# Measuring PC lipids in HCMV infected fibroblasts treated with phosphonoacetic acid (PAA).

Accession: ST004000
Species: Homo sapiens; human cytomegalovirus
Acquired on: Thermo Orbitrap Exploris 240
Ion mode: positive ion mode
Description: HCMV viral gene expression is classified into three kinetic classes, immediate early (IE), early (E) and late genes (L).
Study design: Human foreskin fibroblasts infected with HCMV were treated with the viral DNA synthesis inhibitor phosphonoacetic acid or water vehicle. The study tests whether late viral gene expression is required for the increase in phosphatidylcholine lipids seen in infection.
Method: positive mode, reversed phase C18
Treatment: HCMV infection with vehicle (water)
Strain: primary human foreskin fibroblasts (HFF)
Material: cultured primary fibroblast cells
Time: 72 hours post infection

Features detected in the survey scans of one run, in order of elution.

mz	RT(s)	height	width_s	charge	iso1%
762.2179	570	6.1e4	16	-	-
664.6600	571	5.5e5	6	1	45
765.7801	571	2.2e5	5	1	41
646.6496	571	1.7e5	5	1	62
700.6568	571	6.4e4	4	-	-
651.8657	571	6.1e4	5	-	-
385.3466	572	2.1e5	5	-	-
804.6835	572	1.5e5	13	-	-
686.6410	572	1.4e5	5	1	50
699.2559	572	1.1e5	41	-	-
251.1642	572	9.2e4	8	-	-
840.6842	572	8.7e4	4	-	-
1052.3558	572	7.8e4	4	-	-
846.6938	573	9.9e4	12	-	-
577.4209	573	7.7e4	55	-	-
313.1436	573	7.1e4	11	-	-
544.1375	573	6.0e4	10	-	-
694.6340	574	1.2e5	6	-	-
562.4018	574	8.4e4	51	-	-
896.6355	574	6.6e4	15	-	-
718.5375	574	6.5e4	27	-	-
591.4363	574	6.3e4	34	-	-
207.1855	574	5.9e4	7	-	-
830.6993	575	4.2e5	18	-	-
1063.7919	575	7.0e4	4	-	-
765.6079	575	6.6e4	11	-	-
419.3157	576	9.6e4	66	-	-
832.7051	576	8.4e4	16	-	-
530.4203	576	7.2e4	18	-	-
805.6876	576	6.7e4	9	-	-
512.4154	576	6.4e4	9	-	-
485.4674	576	6.3e4	18	-	-
1059.8399	577	6.8e4	8	-	-
647.4585	578	4.7e5	5	1	33
880.7142	578	1.9e5	14	-	-
817.7089	578	6.0e4	6	-	-
831.7026	579	2.0e5	20	-	-
665.5691	579	1.2e5	58	-	-
858.6939	580	4.1e5	5	1	56
874.7165	580	1.7e5	14	-	-
